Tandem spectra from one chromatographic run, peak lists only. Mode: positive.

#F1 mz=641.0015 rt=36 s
	117.0184	11
	181.0431	17
	192.0688	11
	204.9749	12
	248.0026	11
	254.9394	13
	297.9829	10
	333.9412	13
	395.4531	11
	408.8437	10
	419.3435	14
	423.7820	10
	428.8465	15
	435.3390	11
	465.0382	10
	469.9080	10
	478.6837	10
	479.9756	13
	488.8804	14
	497.9993	11
	518.0033	10
	537.3386	11
	537.9987	20
	540.0174	10
	541.0022	13
	544.8205	11
	561.9925	10
	582.0210	14
	582.0551	13
	586.4864	13
	595.4174	12
	599.4163	12
	599.9407	13
	602.0184	100
	603.0154	17
	604.0441	16

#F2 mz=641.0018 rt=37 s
	96.0025	10
	98.9781	12
	100.0013	10
	155.9547	11
	204.9687	10
	249.0007	12
	266.9197	11
	295.0185	14
	300.8346	11
	326.9954	13
	331.9462	11
	333.8686	14
	339.9550	11
	371.9319	12
	393.9681	14
	435.9781	13
	446.7279	11
	453.7428	11
	453.9926	18
	456.0009	13
	502.8199	11
	518.0020	16
	521.9938	14
	537.9954	14
	542.0063	17
	543.1375	12
	562.0026	18
	568.7805	10
	582.0085	14
	602.0208	100
	603.0290	22
	605.0267	10
	622.0237	12
	623.9841	13
	637.5142	10
	637.9746	15

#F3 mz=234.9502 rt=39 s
	97.0650	11
	107.0986	11
	135.9440	10
	138.9609	13
	138.9903	9
	140.9188	9
	147.0104	11
	152.8988	9
	157.9271	9
	168.9232	18
	170.9122	9
	170.9304	9
	170.9581	11
	173.0918	10
	173.9297	9
	174.9800	10
	180.9201	9
	182.9015	9
	183.9111	10
	184.9582	9
	185.9061	12
	186.9375	11
	193.9383	10
	193.9605	10
	198.9259	15
	200.9438	10
	200.9889	9
	208.9239	9
	209.9359	9
	212.9444	12
	213.9384	9
	214.9398	10
	216.9391	13
	217.1017	10
	217.9288	9
	234.9510	100

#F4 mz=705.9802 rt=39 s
	84.9662	10
	172.1463	7
	195.1362	9
	293.1401	9
	323.2213	9
	331.9461	7
	430.8296	10
	451.9448	7
	461.3159	7
	464.1769	9
	485.7952	7
	498.0037	7
	503.8368	8
	517.9954	8
	520.0289	7
	533.9339	7
	547.8781	7
	549.1351	7
	553.3826	9
	578.2735	9
	582.0115	14
	583.0225	7
	594.7142	9
	602.0218	42
	602.1255	10
	603.0210	12
	637.9660	10
	644.0086	100
	645.0070	29
	646.0178	10
	658.9844	9
	660.7411	7
	665.9553	11
	677.9889	7
	687.0488	7
	705.9792	58

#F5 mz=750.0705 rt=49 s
	64.0812	4
	126.0460	4
	129.0519	100
	131.0563	4
	132.0618	4
	193.1666	7
	420.0740	5
	451.0279	5
	457.6934	5
	492.8749	5
	534.8066	6
	540.0143	6
	555.1091	4
	563.3879	5
	566.7810	5
	574.2834	5
	590.0737	8
	596.9946	5
	602.0169	4
	627.2202	5
	627.6937	5
	634.4806	6
	638.9601	6
	644.0075	15
	646.1663	4
	659.9794	5
	662.3717	5
	667.8113	6
	683.7314	4
	694.6771	4
	697.9715	4
	704.0033	4
	705.9756	14
	706.9949	7
	708.2717	4
	723.9731	5

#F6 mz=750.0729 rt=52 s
	128.8490	7
	129.0518	100
	130.0568	12
	130.1616	11
	132.9062	5
	197.0039	6
	247.0782	6
	281.1581	6
	391.4781	5
	392.8560	5
	456.8434	4
	460.8206	5
	517.8007	5
	540.2224	5
	543.7536	5
	558.4539	6
	559.7607	6
	568.2588	5
	581.7108	5
	593.9628	5
	601.6815	5
	602.0282	7
	603.0103	8
	622.0419	9
	644.0001	19
	645.0115	6
	645.9997	4
	650.7073	4
	652.7220	5
	659.8315	5
	670.8099	6
	677.9910	4
	686.8297	5
	695.0494	5
	705.9888	14
	706.0621	5

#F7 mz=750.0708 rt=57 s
	84.9662	6
	113.0126	6
	127.0300	4
	129.0519	100
	130.0565	5
	131.0564	8
	254.9013	4
	274.8605	4
	283.2789	4
	366.8427	4
	377.7127	5
	388.4515	6
	428.3409	6
	446.7447	4
	468.3536	4
	496.2219	4
	502.3296	6
	513.2916	7
	540.8558	4
	570.4410	4
	582.0019	6
	602.0109	8
	615.5065	4
	622.0262	14
	626.4844	5
	632.7374	4
	644.0082	8
	645.0237	6
	657.9998	4
	668.8242	5
	673.7688	4
	693.6929	5
	705.9722	16
	706.9862	5
	707.9710	7
	723.9656	4

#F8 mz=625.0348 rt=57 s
	331.9532	2
	393.9684	4
	413.9762	2
	415.9706	2
	455.9843	3
	475.9919	3
	477.9880	6
	540.0043	13
	541.0074	4
	558.0144	5
	622.0282	100
	623.0312	32

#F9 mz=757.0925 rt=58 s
	136.0714	30
	154.0797	7
	270.8804	5
	271.0473	5
	301.2070	6
	362.9237	10
	368.8863	5
	436.8666	5
	533.2128	7
	538.2881	5
	538.6064	9
	539.2617	5
	540.0145	5
	559.4033	9
	560.5559	6
	589.6635	8
	592.8579	6
	596.7325	5
	600.9016	6
	602.0223	5
	607.2778	9
	612.7672	7
	622.0278	12
	622.0860	6
	623.0055	5
	625.7133	5
	631.4000	5
	644.0069	100
	645.0096	10
	646.0181	5
	647.0112	5
	647.4719	7
	647.9516	6
	653.4741	9
	667.9399	5
	713.9814	6

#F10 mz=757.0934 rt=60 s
	76.0961	4
	136.0719	29
	137.0728	5
	257.1310	5
	262.1054	5
	288.9042	5
	316.9010	4
	342.8861	6
	382.9231	5
	427.8389	5
	428.8634	5
	446.8664	6
	448.8100	6
	460.1338	4
	466.4752	4
	499.8063	5
	500.8646	5
	526.2808	5
	527.2920	6
	527.9239	4
	528.8058	7
	532.7629	5
	575.4133	7
	586.2361	4
	602.0179	4
	618.7361	7
	622.0179	11
	623.2343	6
	643.5918	5
	644.0112	100
	644.7523	5
	645.0102	19
	646.0043	7
	649.7745	6
	683.9568	5
	705.9724	6

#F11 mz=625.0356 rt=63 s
	289.9416	2
	331.9513	2
	351.9596	2
	393.9693	4
	413.9739	2
	415.9696	2
	455.9849	4
	475.9922	4
	477.9875	7
	540.0050	13
	541.0068	4
	558.0153	4
	622.0281	100
	623.0300	32

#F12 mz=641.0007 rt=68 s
	95.9343	9
	97.1022	11
	166.9538	9
	227.9526	8
	308.9966	11
	309.9880	9
	311.9493	11
	316.9385	9
	317.6801	11
	333.1786	11
	351.9891	9
	353.9512	8
	377.8559	10
	393.9777	14
	428.8443	9
	430.3139	9
	458.3403	9
	459.9761	8
	466.0332	8
	501.9908	9
	517.9998	18
	519.7976	9
	538.0117	13
	539.9498	12
	539.9972	15
	551.0560	8
	566.7197	9
	582.0263	20
	582.1185	13
	597.9711	9
	602.0222	100
	603.0190	32
	637.9685	22
	638.9541	9

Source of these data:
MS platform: maXis
Method: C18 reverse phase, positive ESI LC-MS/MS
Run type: blank
Tags: Metabolomics
Repository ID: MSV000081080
